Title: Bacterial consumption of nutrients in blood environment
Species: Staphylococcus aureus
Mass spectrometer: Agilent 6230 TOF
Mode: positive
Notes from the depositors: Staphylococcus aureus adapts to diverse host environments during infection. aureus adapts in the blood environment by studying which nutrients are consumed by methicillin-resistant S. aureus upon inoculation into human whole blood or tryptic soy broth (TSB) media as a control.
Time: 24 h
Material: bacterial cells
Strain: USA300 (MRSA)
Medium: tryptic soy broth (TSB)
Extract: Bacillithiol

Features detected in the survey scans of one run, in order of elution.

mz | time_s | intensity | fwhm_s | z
473.110 | 614 | 8.1e3 | 60 | -
188.205 | 614 | 7.7e3 | 131 | -
403.209 | 614 | 7.2e3 | 47 | -
630.303 | 614 | 6.9e3 | 75 | -
409.195 | 614 | 6.1e3 | 43 | -
406.336 | 615 | 2.5e4 | 45 | -
537.400 | 615 | 2.2e4 | 38 | -
711.097 | 615 | 1.2e4 | 84 | -
247.097 | 615 | 1.1e4 | 68 | -
350.333 | 615 | 1.0e4 | 205 | -
560.526 | 615 | 9.6e3 | 47 | -
370.225 | 615 | 9.0e3 | 53 | -
769.623 | 615 | 9.0e3 | 12 | 1
231.139 | 615 | 9.0e3 | 15 | -
393.214 | 615 | 8.7e3 | 66 | -
232.138 | 615 | 7.8e3 | 7 | -
250.176 | 615 | 7.6e3 | 9 | -
277.206 | 615 | 6.6e3 | 11 | -
458.221 | 615 | 6.4e3 | 11 | -
365.190 | 615 | 5.8e3 | 13 | -
457.210 | 616 | 1.6e4 | 12 | -
253.125 | 616 | 1.5e4 | 12 | -
82.945 | 616 | 1.1e4 | 77 | -
342.127 | 616 | 6.0e3 | 14 | -
553.370 | 616 | 6.0e3 | 27 | -
747.642 | 617 | 3.3e4 | 13 | 1
490.222 | 617 | 1.5e4 | 55 | -
385.299 | 617 | 1.3e4 | 73 | -
582.297 | 617 | 6.2e3 | 8 | -
588.416 | 618 | 2.3e4 | 14 | 2
278.217 | 618 | 1.4e4 | 114 | -
507.227 | 618 | 1.2e4 | 54 | -
356.106 | 618 | 9.1e3 | 11 | -
399.203 | 618 | 8.4e3 | 69 | -
824.318 | 618 | 7.9e3 | 54 | -
399.251 | 618 | 7.5e3 | 60 | -
322.193 | 618 | 7.4e3 | 28 | -
497.237 | 618 | 6.6e3 | 54 | -
560.312 | 618 | 5.9e3 | 7 | -
379.009 | 619 | 9.9e3 | 131 | -
1153.825 | 619 | 9.1e3 | 14 | 1
212.143 | 619 | 8.8e3 | 21 | -
341.272 | 619 | 8.6e3 | 13 | -
738.638 | 619 | 6.1e3 | 11 | -
729.576 | 620 | 1.2e4 | 12 | 1
144.137 | 620 | 1.1e4 | 22 | -
753.535 | 620 | 6.9e3 | 10 | -
318.246 | 620 | 6.2e3 | 6 | -
545.514 | 620 | 5.1e4 | 17 | 1
356.197 | 620 | 4.4e4 | 12 | 1
147.074 | 620 | 2.7e4 | 77 | -
929.714 | 620 | 1.1e4 | 10 | 1
398.995 | 620 | 9.9e3 | 129 | -
455.233 | 620 | 8.3e3 | 14 | -
926.402 | 620 | 7.8e3 | 80 | -
356.291 | 620 | 6.2e3 | 61 | -
225.102 | 621 | 2.9e4 | 11 | -
80.948 | 621 | 2.9e4 | 141 | -
585.273 | 621 | 1.7e4 | 73 | -
220.149 | 621 | 9.4e3 | 17 | -
441.217 | 621 | 7.1e3 | 7 | -
440.208 | 622 | 3.0e4 | 10 | -
443.341 | 622 | 2.4e4 | 117 | -
762.614 | 622 | 2.3e4 | 10 | 1
452.231 | 622 | 1.5e4 | 10 | -
679.580 | 622 | 1.4e4 | 11 | 1
781.659 | 622 | 1.2e4 | 13 | 1
413.183 | 623 | 5.2e4 | 10 | 1
645.537 | 623 | 3.5e4 | 10 | 1
740.633 | 623 | 2.5e4 | 9 | 1
352.171 | 623 | 8.3e3 | 7 | -
403.025 | 623 | 8.1e3 | 129 | -
413.328 | 623 | 7.4e3 | 27 | -
707.610 | 623 | 6.0e3 | 10 | -
180.020 | 624 | 2.1e4 | 140 | -
121.975 | 624 | 1.3e4 | 78 | -
138.991 | 624 | 9.3e3 | 140 | -
697.525 | 624 | 7.3e3 | 8 | -
395.177 | 624 | 6.3e3 | 13 | -
718.353 | 624 | 5.9e3 | 101 | -
136.125 | 624 | 5.8e3 | 12 | -
266.175 | 624 | 5.8e3 | 7 | -
133.126 | 625 | 1.4e4 | 31 | -
230.149 | 625 | 9.6e3 | 10 | -
163.004 | 626 | 1.4e4 | 140 | -
673.324 | 626 | 1.4e4 | 78 | -
197.036 | 626 | 7.1e3 | 78 | -
458.950 | 626 | 6.2e3 | 83 | -
377.012 | 629 | 1.4e4 | 110 | -
342.213 | 630 | 2.3e4 | 33 | 1
619.144 | 632 | 6.7e3 | 53 | -
291.202 | 634 | 5.8e3 | 8 | -
364.196 | 637 | 8.6e3 | 13 | -
253.219 | 638 | 1.5e4 | 12 | -
83.052 | 638 | 6.4e3 | 7 | -
241.209 | 641 | 5.9e3 | 23 | -
446.316 | 642 | 2.0e4 | 17 | 1
270.208 | 644 | 3.0e4 | 19 | 1
250.218 | 645 | 1.0e4 | 27 | -
425.008 | 646 | 6.4e3 | 120 | -
362.306 | 648 | 7.7e3 | 7 | 2
135.116 | 649 | 7.9e3 | 62 | -
381.044 | 650 | 1.3e4 | 126 | -
332.190 | 651 | 1.5e4 | 9 | 1
354.171 | 651 | 8.6e3 | 7 | -
318.179 | 651 | 6.7e3 | 6 | -
165.146 | 651 | 6.3e3 | 25 | -
329.293 | 651 | 6.1e3 | 57 | -
136.128 | 652 | 6.9e3 | 40 | -
377.165 | 653 | 3.4e4 | 4 | -
282.125 | 654 | 2.7e4 | 6 | -
407.154 | 654 | 1.4e4 | 4 | -
196.146 | 654 | 9.4e3 | 9 | -
508.254 | 655 | 1.7e4 | 8 | 1
541.250 | 655 | 1.0e4 | 54 | -
296.142 | 655 | 9.8e3 | 7 | -
399.204 | 655 | 6.9e3 | 15 | -
409.189 | 656 | 5.0e4 | 7 | 1
92.070 | 656 | 8.0e3 | 226 | -
322.190 | 656 | 7.8e3 | 10 | -
257.156 | 657 | 2.1e4 | 18 | 1
399.399 | 657 | 2.0e4 | 6 | 1
298.120 | 657 | 1.9e4 | 6 | -
423.206 | 657 | 1.4e4 | 4 | -
723.590 | 657 | 1.4e4 | 6 | 1
830.676 | 657 | 1.3e4 | 15 | 1
448.258 | 657 | 1.1e4 | 49 | -
208.111 | 657 | 8.8e3 | 4 | -
311.197 | 657 | 6.5e3 | 7 | -
177.143 | 658 | 2.8e4 | 21 | -
448.199 | 658 | 2.3e4 | 8 | -
83.055 | 658 | 1.8e4 | 63 | -
312.119 | 658 | 8.2e3 | 14 | -
645.536 | 658 | 5.8e3 | 25 | -
156.046 | 659 | 2.6e4 | 29 | -
713.599 | 659 | 2.3e4 | 30 | 1
307.179 | 659 | 1.2e4 | 7 | -
549.086 | 659 | 6.4e3 | 123 | -
304.126 | 659 | 6.4e3 | 14 | -
691.617 | 660 | 3.3e4 | 28 | 1
150.131 | 660 | 3.3e4 | 84 | -
217.110 | 660 | 1.9e4 | 55 | -
355.287 | 660 | 1.4e4 | 93 | 1
485.264 | 660 | 1.3e4 | 29 | 1
461.183 | 660 | 9.7e3 | 4 | -
623.555 | 660 | 8.7e3 | 24 | 1
172.105 | 660 | 8.0e3 | 11 | -
807.350 | 660 | 7.6e3 | 6 | 1
580.319 | 660 | 6.4e3 | 141 | -
574.101 | 660 | 6.3e3 | 42 | -
284.082 | 661 | 3.0e4 | 7 | 1
385.185 | 661 | 2.0e4 | 7 | -
440.222 | 661 | 1.3e4 | 26 | -
188.144 | 661 | 9.8e3 | 6 | -
579.296 | 661 | 8.1e3 | 10 | -
479.213 | 661 | 7.6e3 | 54 | -
560.085 | 661 | 7.5e3 | 41 | -
437.244 | 661 | 6.7e3 | 39 | -
582.067 | 661 | 6.4e3 | 42 | -
480.226 | 662 | 3.2e4 | 6 | -
210.118 | 662 | 1.7e4 | 44 | -
158.967 | 662 | 1.4e4 | 66 | -
185.120 | 662 | 1.3e4 | 64 | -
439.235 | 662 | 9.5e3 | 6 | -
421.241 | 662 | 9.0e3 | 57 | -
256.052 | 662 | 8.3e3 | 47 | -
191.052 | 662 | 7.0e3 | 54 | -
400.167 | 662 | 6.4e3 | 8 | -
226.957 | 662 | 6.2e3 | 60 | -
341.271 | 662 | 6.0e3 | 58 | -
216.928 | 662 | 5.8e3 | 105 | -
282.125 | 663 | 3.9e4 | 6 | -
230.147 | 663 | 1.3e4 | 23 | -
199.129 | 663 | 1.2e4 | 27 | -
336.202 | 663 | 9.6e3 | 7 | -
142.097 | 663 | 7.4e3 | 22 | -
378.192 | 663 | 6.8e3 | 18 | -
217.010 | 663 | 6.6e3 | 62 | -
494.243 | 663 | 6.3e3 | 4 | -
312.233 | 663 | 6.3e3 | 9 | -
1001.373 | 663 | 6.0e3 | 92 | 1
216.176 | 664 | 3.1e4 | 8 | -
237.097 | 664 | 1.6e4 | 6 | -
156.117 | 664 | 1.4e4 | 9 | -
149.066 | 664 | 1.2e4 | 68 | -
178.129 | 664 | 1.1e4 | 41 | -
238.158 | 664 | 9.9e3 | 10 | -
400.162 | 664 | 6.7e3 | 15 | -
136.123 | 664 | 5.9e3 | 24 | -
229.147 | 664 | 5.9e3 | 18 | -
395.176 | 665 | 3.4e4 | 12 | 1
90.091 | 665 | 3.1e4 | 98 | -
823.318 | 665 | 1.3e4 | 92 | -
199.996 | 665 | 8.2e3 | 62 | -
429.173 | 665 | 7.8e3 | 17 | -
135.116 | 665 | 7.4e3 | 8 | -
134.058 | 665 | 7.2e3 | 59 | -
136.127 | 665 | 5.9e3 | 33 | -
497.246 | 665 | 5.8e3 | 10 | -
340.164 | 666 | 2.7e4 | 7 | -
173.079 | 666 | 2.0e4 | 55 | -
354.232 | 666 | 1.8e4 | 106 | -
435.207 | 666 | 1.7e4 | 22 | -
496.254 | 666 | 1.5e4 | 5 | -
803.234 | 666 | 1.0e4 | 39 | 1
387.254 | 666 | 8.9e3 | 4 | -
299.055 | 666 | 6.4e3 | 8 | -
486.397 | 667 | 1.8e4 | 6 | -
279.151 | 667 | 1.2e4 | 7 | -
393.215 | 667 | 8.4e3 | 42 | -
228.141 | 667 | 7.9e3 | 35 | -
206.069 | 667 | 6.6e3 | 40 | -
717.313 | 668 | 1.2e4 | 6 | -
483.362 | 668 | 9.1e3 | 7 | -
322.188 | 668 | 8.4e3 | 5 | -
409.190 | 669 | 2.1e4 | 5 | -
288.198 | 669 | 1.8e4 | 7 | -
355.141 | 669 | 1.7e4 | 5 | -
69.043 | 669 | 8.9e3 | 102 | -
193.101 | 669 | 8.5e3 | 36 | -
323.180 | 669 | 6.2e3 | 17 | -
215.132 | 669 | 5.8e3 | 48 | -
445.370 | 670 | 3.8e4 | 5 | 1
467.352 | 670 | 3.4e4 | 5 | 1
147.074 | 670 | 3.0e4 | 55 | -
371.126 | 670 | 1.6e4 | 50 | -
196.147 | 670 | 1.4e4 | 7 | -
424.198 | 670 | 1.3e4 | 6 | -
411.205 | 670 | 1.1e4 | 8 | -
389.271 | 670 | 1.0e4 | 11 | -
777.452 | 670 | 8.6e3 | 8 | 1
584.432 | 670 | 7.8e3 | 4 | -
365.188 | 670 | 5.8e3 | 47 | -
484.337 | 671 | 3.7e4 | 6 | 2
470.376 | 671 | 1.3e4 | 7 | -
492.356 | 671 | 1.3e4 | 5 | -
945.670 | 671 | 1.2e4 | 6 | 1
923.689 | 671 | 1.1e4 | 6 | 1
412.153 | 671 | 9.9e3 | 50 | -
495.330 | 671 | 8.6e3 | 6 | -
425.191 | 671 | 7.0e3 | 11 | -
462.352 | 671 | 6.0e3 | 5 | -
278.212 | 672 | 1.1e4 | 8 | -
415.395 | 672 | 7.8e3 | 5 | -
312.233 | 672 | 7.0e3 | 18 | -
453.336 | 672 | 6.4e3 | 4 | -
302.213 | 673 | 4.5e4 | 7 | 1
184.148 | 673 | 4.0e4 | 9 | -
277.173 | 673 | 2.2e4 | 9 | -
290.143 | 673 | 2.1e4 | 5 | -
356.332 | 673 | 1.8e4 | 6 | -
253.137 | 673 | 1.5e4 | 9 | -
324.194 | 673 | 1.4e4 | 12 | -
86.060 | 673 | 1.1e4 | 52 | -
86.095 | 673 | 9.8e3 | 20 | -
281.171 | 673 | 9.1e3 | 17 | -
298.214 | 673 | 7.7e3 | 7 | -
342.124 | 673 | 6.6e3 | 19 | -
452.226 | 673 | 6.3e3 | 8 | -
264.109 | 674 | 3.3e4 | 6 | -
466.236 | 674 | 7.6e3 | 9 | -
265.124 | 674 | 7.2e3 | 10 | -
350.192 | 674 | 7.2e3 | 13 | -
315.307 | 675 | 5.1e4 | 5 | 1
625.446 | 675 | 1.1e4 | 9 | 1
369.252 | 675 | 1.1e4 | 42 | -
348.122 | 675 | 7.4e3 | 4 | -
339.209 | 675 | 6.7e3 | 15 | -
252.173 | 676 | 1.2e4 | 5 | -
413.165 | 676 | 9.0e3 | 5 | -
152.581 | 676 | 7.0e3 | 9 | -
1010.425 | 677 | 5.0e4 | 5 | 1
396.168 | 677 | 4.2e4 | 5 | -
191.107 | 677 | 2.4e4 | 5 | -
966.464 | 677 | 1.3e4 | 6 | 1
988.444 | 677 | 8.6e3 | 5 | -
553.284 | 677 | 7.1e3 | 4 | -
340.156 | 678 | 3.7e4 | 6 | -
159.590 | 678 | 2.8e4 | 5 | 2
277.069 | 678 | 1.6e4 | 42 | -
188.612 | 678 | 1.3e4 | 5 | -
1067.445 | 678 | 1.1e4 | 4 | -
362.139 | 678 | 1.1e4 | 6 | -
556.278 | 678 | 1.1e4 | 8 | -
889.376 | 678 | 1.0e4 | 5 | -
321.148 | 678 | 9.8e3 | 51 | -
879.445 | 678 | 9.3e3 | 8 | 1
447.181 | 678 | 7.4e3 | 48 | -
293.178 | 678 | 7.1e3 | 25 | -
136.586 | 678 | 6.7e3 | 4 | -
229.159 | 679 | 4.5e4 | 11 | -
170.133 | 679 | 3.6e4 | 8 | -
679.319 | 679 | 1.8e4 | 7 | 1
739.338 | 679 | 1.4e4 | 6 | -
373.349 | 679 | 1.2e4 | 6 | -
468.225 | 680 | 3.4e4 | 6 | 1
413.273 | 680 | 2.4e4 | 5 | 1
507.226 | 680 | 9.8e3 | 79 | -
810.375 | 680 | 9.4e3 | 6 | -
429.177 | 680 | 7.2e3 | 11 | -
148.128 | 681 | 1.3e4 | 71 | -
393.315 | 681 | 1.2e4 | 6 | -
415.299 | 681 | 1.1e4 | 5 | -
264.182 | 681 | 8.0e3 | 4 | -
750.334 | 681 | 6.8e3 | 9 | -
169.089 | 682 | 3.9e4 | 59 | -
207.065 | 682 | 2.8e4 | 68 | -
127.074 | 682 | 2.7e4 | 84 | -
133.125 | 682 | 2.3e4 | 44 | -
267.154 | 682 | 1.9e4 | 5 | -
454.212 | 682 | 1.6e4 | 7 | -
285.081 | 682 | 7.0e3 | 36 | -
193.137 | 682 | 5.7e3 | 7 | -
438.217 | 683 | 1.2e4 | 6 | -
245.164 | 683 | 7.5e3 | 5 | -
695.319 | 683 | 7.4e3 | 7 | -
213.121 | 683 | 6.2e3 | 5 | -
587.280 | 683 | 5.9e3 | 31 | -
143.119 | 684 | 2.1e4 | 120 | -
430.168 | 684 | 1.0e4 | 47 | -
509.253 | 684 | 9.4e3 | 10 | -
262.098 | 685 | 2.9e4 | 52 | -
322.112 | 685 | 2.4e4 | 6 | -
664.119 | 685 | 1.4e4 | 16 | 1
230.152 | 685 | 1.3e4 | 8 | -
322.190 | 685 | 1.2e4 | 39 | -
299.052 | 685 | 8.2e3 | 50 | -
722.325 | 685 | 7.1e3 | 4 | -
766.352 | 685 | 5.9e3 | 5 | -
99.041 | 686 | 9.7e3 | 64 | -
219.140 | 686 | 7.6e3 | 4 | -
867.396 | 686 | 7.2e3 | 6 | -
381.206 | 686 | 6.1e3 | 26 | -
769.310 | 686 | 5.7e3 | 57 | -
166.135 | 687 | 2.6e4 | 13 | 1
186.162 | 687 | 1.8e4 | 8 | -
686.101 | 687 | 8.7e3 | 17 | -
165.106 | 688 | 2.0e4 | 64 | -
278.217 | 688 | 1.2e4 | 15 | -
151.085 | 688 | 1.2e4 | 59 | -
205.121 | 689 | 3.0e4 | 4 | -
288.198 | 689 | 2.8e4 | 5 | -
320.142 | 689 | 1.6e4 | 23 | -
511.202 | 689 | 5.9e3 | 8 | -
324.104 | 690 | 5.4e4 | 45 | 1
265.133 | 690 | 2.1e4 | 6 | -
125.105 | 690 | 1.9e4 | 7 | -
681.334 | 690 | 1.5e4 | 7 | 1
148.127 | 690 | 1.2e4 | 9 | -
265.183 | 690 | 1.2e4 | 51 | -
193.100 | 690 | 9.7e3 | 52 | -
208.148 | 690 | 7.7e3 | 11 | -
174.160 | 690 | 6.1e3 | 12 | -
511.197 | 690 | 5.7e3 | 23 | -
341.119 | 691 | 4.2e4 | 44 | 1
351.065 | 691 | 1.2e4 | 64 | -
348.307 | 691 | 1.1e4 | 6 | -
232.136 | 691 | 9.2e3 | 4 | -
149.020 | 692 | 5.4e4 | 66 | -
212.180 | 692 | 4.0e4 | 8 | 1
635.296 | 692 | 6.8e3 | 5 | -
543.157 | 693 | 3.3e4 | 47 | 1
357.223 | 693 | 3.1e4 | 7 | 2
749.399 | 693 | 1.8e4 | 7 | -
751.391 | 693 | 1.4e4 | 7 | -
586.432 | 693 | 1.2e4 | 7 | 2
757.447 | 693 | 8.6e3 | 9 | 1
637.306 | 693 | 8.5e3 | 8 | -
389.145 | 693 | 8.2e3 | 41 | -
375.112 | 693 | 7.6e3 | 46 | -
779.434 | 693 | 7.6e3 | 8 | 1
852.479 | 693 | 6.4e3 | 5 | -
724.338 | 694 | 2.1e4 | 6 | 1
597.420 | 694 | 1.0e4 | 7 | 2
578.229 | 694 | 5.9e3 | 4 | -
274.182 | 695 | 5.4e4 | 6 | -
111.042 | 695 | 2.6e4 | 65 | -
296.166 | 695 | 1.8e4 | 7 | -
338.210 | 695 | 1.0e4 | 9 | -
369.247 | 695 | 6.3e3 | 9 | -
795.374 | 696 | 1.7e4 | 7 | 1
116.110 | 696 | 1.3e4 | 136 | -
465.364 | 696 | 6.3e3 | 6 | -
706.326 | 696 | 6.2e3 | 7 | -
318.246 | 696 | 6.2e3 | 47 | -
200.045 | 697 | 4.5e4 | 6 | -
219.090 | 697 | 4.3e4 | 6 | -
236.107 | 697 | 2.7e4 | 6 | -
460.128 | 697 | 2.1e4 | 6 | -
438.147 | 697 | 1.6e4 | 6 | -
416.164 | 697 | 1.5e4 | 6 | -
273.170 | 697 | 1.2e4 | 9 | -
377.100 | 697 | 1.1e4 | 4 | -
397.227 | 697 | 9.4e3 | 15 | -
720.206 | 697 | 7.7e3 | 5 | -
679.385 | 697 | 7.4e3 | 7 | -
214.125 | 697 | 7.4e3 | 6 | -
657.399 | 697 | 7.3e3 | 6 | -
339.212 | 697 | 6.8e3 | 17 | -
518.087 | 697 | 5.9e3 | 4 | -
